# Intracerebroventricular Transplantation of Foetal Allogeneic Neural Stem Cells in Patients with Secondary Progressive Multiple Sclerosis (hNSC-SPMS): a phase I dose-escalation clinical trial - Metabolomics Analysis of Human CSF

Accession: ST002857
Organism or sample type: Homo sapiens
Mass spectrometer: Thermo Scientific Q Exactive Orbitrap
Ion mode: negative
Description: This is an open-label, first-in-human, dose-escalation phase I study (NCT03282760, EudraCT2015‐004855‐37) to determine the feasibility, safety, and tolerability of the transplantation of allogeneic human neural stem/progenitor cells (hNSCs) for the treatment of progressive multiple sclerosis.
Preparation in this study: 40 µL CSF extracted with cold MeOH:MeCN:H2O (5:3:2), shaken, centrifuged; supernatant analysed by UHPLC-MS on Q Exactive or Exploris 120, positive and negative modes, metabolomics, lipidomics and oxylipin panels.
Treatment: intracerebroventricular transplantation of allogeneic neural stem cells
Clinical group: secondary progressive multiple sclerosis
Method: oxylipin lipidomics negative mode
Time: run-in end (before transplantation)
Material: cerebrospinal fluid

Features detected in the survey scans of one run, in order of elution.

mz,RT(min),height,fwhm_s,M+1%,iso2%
294.8150,0.73,1.3e5,3,-,-
274.8961,0.73,1.2e5,3,-,-
197.0216,0.74,2.7e5,5,-,-
292.8181,0.74,1.3e5,7,-,-
244.8093,0.74,1.0e5,4,-,-
791.4646,0.74,7.0e4,3,-,-
246.8064,0.75,1.7e5,5,-,-
118.0497,0.75,1.1e5,3,-,-
627.5361,0.75,9.3e4,2,-,-
789.4681,0.75,9.1e4,3,-,-
156.8945,0.75,2.4e5,4,-,-
164.9264,0.75,1.6e5,4,-,-
248.8035,0.75,1.2e5,4,-,-
185.9807,0.75,1.0e5,3,-,-
130.9430,0.75,9.6e4,3,-,-
272.8121,0.75,8.1e4,2,-,-
256.0593,0.75,7.4e4,2,-,-
787.4714,0.75,5.6e4,3,-,-
154.8975,0.76,2.8e5,9,-,-
304.7652,0.76,1.4e5,6,-,-
355.8925,0.76,9.6e4,5,-,-
133.8859,0.76,7.4e4,4,-,-
132.9222,0.76,5.2e4,5,-,-
243.9311,0.77,8.6e4,2,-,-
362.7239,0.77,5.6e4,4,-,-
241.0119,0.77,1.2e5,6,-,-
612.5331,0.77,8.2e4,3,-,-
228.9523,0.77,6.7e4,4,-,-
324.7368,0.77,5.7e4,4,-,-
364.7207,0.77,5.2e4,4,-,-
616.5270,0.77,5.0e4,2,-,-
540.5941,0.77,4.5e4,2,-,-
566.7791,0.77,4.2e4,2,-,-
243.0090,0.77,3.4e4,2,-,-
168.8353,0.78,3.1e5,3,-,-
260.7870,0.78,2.6e5,4,-,-
154.0612,0.78,2.5e5,13,-,-
172.8292,0.78,2.4e5,2,-,-
341.8946,0.78,2.3e5,2,-,-
339.8977,0.78,2.1e5,3,-,-
136.8905,0.78,2.1e5,3,-,-
167.8332,0.78,1.7e5,6,-,-
320.7427,0.78,1.4e5,4,-,-
228.9932,0.78,1.1e5,4,-,-
554.5740,0.78,1.0e5,3,-,-
267.9444,0.78,1.0e5,3,-,-
174.8280,0.78,9.2e4,3,-,-
614.5302,0.78,8.9e4,3,-,-
135.8936,0.78,8.6e4,2,-,-
556.5714,0.78,8.5e4,4,-,-
343.8918,0.78,7.2e4,2,-,-
178.8580,0.78,6.8e4,5,-,-
440.6551,0.78,6.7e4,3,-,-
672.4886,0.78,5.8e4,3,-,-
250.8006,0.78,4.9e4,3,-,-
670.4911,0.78,4.7e4,3,-,-
153.8675,0.78,2.7e5,2,-,-
257.8192,0.78,2.6e5,4,-,-
255.8222,0.78,2.6e5,5,-,-
264.7811,0.78,2.6e5,4,-,-
155.8646,0.78,1.7e5,2,-,-
166.8346,0.78,1.4e5,3,-,-
219.8451,0.78,1.3e5,6,-,-
259.8162,0.78,9.9e4,4,-,-
438.6569,0.78,9.2e4,4,-,-
266.7785,0.78,9.1e4,4,-,-
494.6185,0.78,9.1e4,3,-,-
168.8313,0.78,8.3e4,4,-,-
180.8587,0.78,7.9e4,5,-,-
318.7456,0.78,7.5e4,3,-,-
552.5768,0.78,7.3e4,3,-,-
204.8248,0.78,6.9e4,3,-,-
378.7011,0.78,6.6e4,4,-,-
259.0226,0.78,6.3e4,4,-,-
177.8591,0.78,5.8e4,4,-,-
202.8277,0.78,5.6e4,3,-,-
610.5352,0.78,5.6e4,3,-,-
480.6382,0.78,4.8e4,3,-,-
558.5695,0.78,4.7e4,2,-,-
538.5971,0.78,4.6e4,2,-,-
370.8583,0.78,3.5e4,2,-,-
648.1293,0.78,3.5e4,2,-,-
354.7705,0.78,3.5e4,4,-,-
217.8656,0.79,1.8e5,3,-,-
257.8369,0.79,1.4e5,2,-,-
219.8626,0.79,1.1e5,3,-,-
496.6155,0.79,8.5e4,3,-,-
436.6599,0.79,8.3e4,3,-,-
212.0203,0.79,8.3e4,5,-,-
174.8864,0.79,8.0e4,5,-,-
380.6984,0.79,7.2e4,3,-,-
302.7680,0.79,6.9e4,4,-,-
366.8644,0.79,6.3e4,5,-,-
172.8416,0.79,5.8e4,1,-,-
159.8442,0.79,5.7e4,4,-,-
239.1148,0.79,5.2e4,5,-,-
422.6796,0.79,4.8e4,4,-,-
340.7366,0.79,4.6e4,3,-,-
482.6355,0.79,4.3e4,2,-,-
420.6823,0.79,4.0e4,3,-,-
